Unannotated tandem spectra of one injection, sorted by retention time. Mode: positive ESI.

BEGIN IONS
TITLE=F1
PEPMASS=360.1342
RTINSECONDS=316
167.0559 83
185.0713 43
201.1073 44
228.1042 26
306.7574 38
314.1248 100
315.1474 29
323.1564 46
323.2531 54
337.0416 49
358.2593 57
END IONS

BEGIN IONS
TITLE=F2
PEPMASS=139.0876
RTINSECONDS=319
80.9460 12
94.0663 17
121.0705 17
139.0841 100
END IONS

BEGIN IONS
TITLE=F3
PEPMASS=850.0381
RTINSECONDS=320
299.9268 13
319.9347 16
390.1441 16
411.9414 12
422.7238 11
444.1340 11
580.6501 11
619.9544 10
675.9777 20
808.0073 100
808.7817 10
808.9948 24
813.9172 11
850.0461 45
END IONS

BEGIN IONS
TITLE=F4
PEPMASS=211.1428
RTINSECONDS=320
164.1068 5
165.1288 5
183.1008 7
183.1511 18
183.1788 7
185.1603 3
211.1407 100
END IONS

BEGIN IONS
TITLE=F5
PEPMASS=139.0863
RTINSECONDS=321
98.9830 16
121.0742 10
139.0844 100
END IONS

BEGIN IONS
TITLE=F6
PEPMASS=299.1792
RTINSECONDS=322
103.0658 10
159.0074 10
219.1868 7
222.1284 10
239.2100 8
243.1998 8
257.2398 26
258.2469 7
279.2390 10
280.2488 11
281.2148 11
290.1153 7
297.2504 6
299.1788 100
END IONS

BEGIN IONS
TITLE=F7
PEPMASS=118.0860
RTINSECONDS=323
80.3192 3
118.0857 100
END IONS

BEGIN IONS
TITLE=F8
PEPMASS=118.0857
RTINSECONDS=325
111.9785 5
118.0867 100
END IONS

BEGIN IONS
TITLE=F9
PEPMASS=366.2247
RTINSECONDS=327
123.0211 72
170.0360 49
180.0788 59
188.1532 100
214.1200 45
305.1697 76
306.2347 23
308.2959 46
321.0796 26
326.0144 83
341.2280 62
END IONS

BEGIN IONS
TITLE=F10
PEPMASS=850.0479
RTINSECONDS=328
195.1157 19
227.9244 16
233.0739 13
245.9406 15
295.1272 14
328.9680 14
365.0764 16
403.1294 16
437.1716 14
438.1775 17
675.9886 20
807.9956 100
808.9912 19
850.0420 33
END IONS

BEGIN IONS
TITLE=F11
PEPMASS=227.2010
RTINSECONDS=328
168.1699 11
227.1991 100
END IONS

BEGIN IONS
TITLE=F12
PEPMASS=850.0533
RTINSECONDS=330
120.0816 100
228.1208 24
267.1333 88
289.0876 60
375.1989 51
385.1225 37
403.1249 26
488.2557 23
516.2188 22
517.2290 25
675.9740 22
808.0107 61
809.0017 36
850.0452 54
END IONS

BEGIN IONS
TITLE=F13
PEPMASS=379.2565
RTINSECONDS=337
151.0503 54
265.2776 89
278.8625 100
319.1357 57
336.2421 74
END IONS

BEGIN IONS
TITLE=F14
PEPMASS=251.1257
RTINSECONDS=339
166.1659 6
167.0809 10
206.0285 6
216.8687 5
228.8641 5
228.9864 6
229.0462 7
251.1239 100
END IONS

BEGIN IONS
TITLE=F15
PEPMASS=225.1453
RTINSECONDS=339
91.0529 18
225.1448 100
END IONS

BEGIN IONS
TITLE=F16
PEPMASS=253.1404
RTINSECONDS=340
97.1046 9
150.0620 4
154.9379 10
155.0696 11
165.0426 7
216.9818 9
229.9492 9
233.1918 12
251.1201 10
253.1395 100
END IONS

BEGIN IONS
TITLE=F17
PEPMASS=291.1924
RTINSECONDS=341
96.9193 12
101.0476 8
113.0933 13
120.1301 11
175.0548 12
233.1248 10
233.1528 27
249.1879 73
249.9626 17
251.1161 11
255.2182 9
259.1707 13
277.2715 11
291.1905 100
END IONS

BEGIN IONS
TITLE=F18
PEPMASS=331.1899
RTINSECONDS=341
136.0821 16
161.0869 26
207.9368 5
216.1243 19
234.9851 11
253.0845 10
265.0472 14
271.9640 20
275.1257 10
276.1362 15
302.9120 6
329.1484 14
331.1933 100
END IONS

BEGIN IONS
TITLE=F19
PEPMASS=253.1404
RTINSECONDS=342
155.1299 8
163.1485 5
165.0556 8
196.0574 8
197.0776 11
210.0943 7
219.2010 8
227.9369 8
234.8837 10
235.2102 8
237.2229 5
249.0828 7
253.1381 100
END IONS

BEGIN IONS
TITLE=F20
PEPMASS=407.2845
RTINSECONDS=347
197.0876 100
198.0895 39
220.1019 63
227.0821 49
255.0164 61
348.0021 54
362.2491 75
364.7796 25
368.0200 40
368.0481 46
384.1872 71
END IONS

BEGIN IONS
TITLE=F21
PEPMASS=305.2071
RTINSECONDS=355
91.0520 30
182.1572 26
212.2413 18
221.1262 17
243.2877 9
246.0672 19
263.1367 26
305.2107 100
END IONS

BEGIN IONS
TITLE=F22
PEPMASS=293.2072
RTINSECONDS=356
202.9260 7
229.0599 14
233.1254 13
235.2111 13
251.1346 12
293.2039 100
END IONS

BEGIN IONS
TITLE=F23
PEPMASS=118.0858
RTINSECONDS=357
117.9622 12
118.0868 100
END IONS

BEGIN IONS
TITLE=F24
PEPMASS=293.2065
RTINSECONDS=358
124.0798 9
158.9765 9
165.0588 9
166.0825 4
222.1179 7
233.1184 10
234.9351 4
237.1076 4
261.8816 5
291.1312 8
291.1861 6
293.2054 100
END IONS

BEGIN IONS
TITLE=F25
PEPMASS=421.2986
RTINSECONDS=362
151.0558 16
179.0636 17
183.1483 21
197.0907 37
224.1095 21
233.1217 13
285.1237 9
314.1241 10
375.8252 15
381.2100 10
405.2053 9
419.1916 8
419.2213 12
421.2939 100
END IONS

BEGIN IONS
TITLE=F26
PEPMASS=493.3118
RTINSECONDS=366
219.0609 16
229.1488 20
244.2825 21
263.1302 15
263.1413 21
283.0249 22
299.1685 19
309.2110 14
340.7861 14
401.3192 14
425.7964 14
460.1537 14
491.2516 14
493.3150 100
END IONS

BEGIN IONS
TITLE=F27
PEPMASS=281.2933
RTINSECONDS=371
95.0841 13
112.1031 5
139.1122 22
166.0847 24
177.1640 24
183.0044 23
221.1003 20
257.0704 10
258.1403 25
263.2343 18
265.2572 25
281.2939 100
END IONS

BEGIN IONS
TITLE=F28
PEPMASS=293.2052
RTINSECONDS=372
237.1074 73
251.1256 80
270.0587 73
274.2202 100
291.2269 57
END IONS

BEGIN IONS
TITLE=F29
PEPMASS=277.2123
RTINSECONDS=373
91.0445 10
233.1223 5
236.1465 8
252.0719 8
274.0891 8
277.2126 100
END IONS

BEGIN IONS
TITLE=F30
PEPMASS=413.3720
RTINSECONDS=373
129.1093 19
313.2000 10
351.3577 15
353.1912 19
396.3389 8
413.3738 100
END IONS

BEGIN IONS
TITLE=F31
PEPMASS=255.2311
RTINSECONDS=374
81.0712 27
95.0886 6
133.9768 13
139.1102 27
150.1398 14
158.0781 19
187.0841 21
197.1297 13
255.2296 100
END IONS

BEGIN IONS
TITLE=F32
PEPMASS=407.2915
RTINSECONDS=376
152.0121 11
164.9313 12
170.0576 13
196.8679 18
268.8885 12
329.0885 10
342.0860 8
349.1553 7
364.0391 10
392.3388 8
407.2947 100
END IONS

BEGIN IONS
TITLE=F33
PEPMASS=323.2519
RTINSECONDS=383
141.1573 10
191.1730 11
209.0937 12
209.1147 12
223.9639 8
265.2333 5
265.9483 2
283.2119 10
283.2671 8
284.0671 11
285.2709 7
293.2315 7
321.2152 10
323.2536 100
END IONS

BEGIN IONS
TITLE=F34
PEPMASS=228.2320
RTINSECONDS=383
102.0898 13
154.1581 7
169.1053 12
183.0978 7
186.9798 9
228.2287 100
END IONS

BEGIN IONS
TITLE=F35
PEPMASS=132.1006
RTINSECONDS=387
86.0966 89
132.1013 100
END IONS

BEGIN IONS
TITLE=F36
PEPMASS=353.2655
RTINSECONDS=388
107.0407 6
142.9472 6
230.1344 4
283.2393 4
284.8329 4
285.7521 5
293.2007 4
313.2905 8
316.1912 4
317.2859 4
330.2921 3
331.3107 14
332.2870 6
353.2668 100
END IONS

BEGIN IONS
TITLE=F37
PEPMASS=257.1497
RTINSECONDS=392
85.1020 6
110.0997 13
117.0728 18
164.9245 15
185.1586 24
199.1109 4
215.2042 14
219.2123 16
257.1459 100
END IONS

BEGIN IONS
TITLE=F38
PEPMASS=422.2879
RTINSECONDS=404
87.0496 45
124.0812 72
170.0408 100
195.0487 15
261.1365 11
262.9079 24
301.2651 25
307.1948 30
355.1933 25
355.9864 24
387.2066 23
END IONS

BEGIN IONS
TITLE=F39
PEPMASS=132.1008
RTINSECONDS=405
86.0974 61
132.1029 100
END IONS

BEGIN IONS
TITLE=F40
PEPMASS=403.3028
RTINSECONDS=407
81.0326 14
83.0504 25
87.0346 12
107.9612 12
111.0504 20
129.0275 14
129.0537 100
147.0674 16
148.0587 13
239.2364 97
240.2325 13
362.1189 14
385.2894 42
403.2969 59
END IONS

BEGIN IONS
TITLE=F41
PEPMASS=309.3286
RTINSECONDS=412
125.0963 5
137.9718 8
153.0762 16
163.0737 14
164.1060 16
225.1444 16
228.1451 25
228.8868 16
278.2551 28
309.3295 100
END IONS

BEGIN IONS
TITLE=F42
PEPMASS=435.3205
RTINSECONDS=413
169.0596 17
388.2893 6
415.0216 4
433.2385 4
435.3251 100
END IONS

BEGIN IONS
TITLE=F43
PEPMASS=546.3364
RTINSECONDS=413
97.0653 8
263.0456 29
319.1065 54
375.1718 100
376.1781 20
377.1886 7
427.3089 7
431.2344 31
432.2448 22
468.8311 7
487.2995 95
488.3001 25
489.3124 9
526.9987 7
END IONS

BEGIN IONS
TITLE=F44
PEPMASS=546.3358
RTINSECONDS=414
263.0490 48
303.1765 7
319.1032 34
375.1693 79
376.1711 29
392.8817 7
431.2335 34
432.2339 7
487.2946 100
488.3000 18
489.3085 11
502.5565 9
505.3023 7
506.3286 7
END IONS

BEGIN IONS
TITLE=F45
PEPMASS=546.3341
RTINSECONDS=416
263.0431 25
319.1019 57
320.1122 16
375.1745 90
375.9821 20
376.1638 19
376.9852 13
423.3340 14
431.2303 34
432.2325 30
487.1909 17
487.2915 100
488.2943 62
489.2828 21
END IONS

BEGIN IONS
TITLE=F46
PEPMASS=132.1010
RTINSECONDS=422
86.0941 27
121.9665 21
123.9659 20
132.1038 100
END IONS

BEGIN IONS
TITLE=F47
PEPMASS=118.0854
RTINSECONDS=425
95.7512 4
118.0849 100
END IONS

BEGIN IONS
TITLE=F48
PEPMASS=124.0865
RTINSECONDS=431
115.9529 5
124.0869 100
END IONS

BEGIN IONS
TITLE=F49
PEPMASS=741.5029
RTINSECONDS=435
80.9267 13
80.9434 31
236.9923 13
295.1905 8
353.2657 10
387.2312 12
411.1704 22
411.2262 100
412.2268 30
413.1637 9
413.2144 38
413.2638 18
413.3071 22
682.3859 8
END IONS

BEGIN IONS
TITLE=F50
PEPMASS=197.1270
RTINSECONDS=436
109.0984 11
197.1284 100
END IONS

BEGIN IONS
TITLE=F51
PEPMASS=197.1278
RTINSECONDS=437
80.9449 9
197.1268 100
END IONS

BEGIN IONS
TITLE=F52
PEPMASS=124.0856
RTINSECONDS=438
123.0599 12
124.0398 26
124.0683 32
124.0854 100
END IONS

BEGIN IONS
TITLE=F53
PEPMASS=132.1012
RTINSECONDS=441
86.0978 38
121.9669 19
132.0985 100
END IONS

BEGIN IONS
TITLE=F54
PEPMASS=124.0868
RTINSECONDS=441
105.9580 10
124.0867 100
END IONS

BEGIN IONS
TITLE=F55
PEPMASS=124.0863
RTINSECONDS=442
118.7683 8
124.0874 100
END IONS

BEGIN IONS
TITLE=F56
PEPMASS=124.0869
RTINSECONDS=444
123.0699 19
123.0837 18
124.0127 12
124.0406 10
124.0867 100
END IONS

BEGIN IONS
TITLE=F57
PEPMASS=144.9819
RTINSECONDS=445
98.0602 10
103.9563 10
121.9658 90
122.9571 4
123.9625 13
131.9401 8
131.9606 9
144.9792 100
END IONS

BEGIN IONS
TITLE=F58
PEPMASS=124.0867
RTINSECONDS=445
105.0699 9
115.9614 6
124.0881 100
END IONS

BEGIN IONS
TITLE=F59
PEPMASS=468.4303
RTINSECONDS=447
177.0318 30
185.1108 17
189.1104 32
291.1613 20
297.1396 26
311.2889 100
349.9507 28
353.2402 36
368.3269 50
368.3505 53
369.3564 26
412.3706 21
420.0262 32
443.3363 20
END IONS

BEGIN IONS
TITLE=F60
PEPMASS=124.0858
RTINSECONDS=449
116.9735 4
124.0842 100
END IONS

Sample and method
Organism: Staphylococcus epidermidis
Instrument: maXis
Preparation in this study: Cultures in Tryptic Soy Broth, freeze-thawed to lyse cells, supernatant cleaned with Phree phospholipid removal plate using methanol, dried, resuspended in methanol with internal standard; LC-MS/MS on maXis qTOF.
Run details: setting: healthy human skin isolate; medium: Tryptic Soy Broth; material: bacterial culture supernatant extract; extract: methanol
Dataset: Staphylococcus healthy skin isolates
Accession: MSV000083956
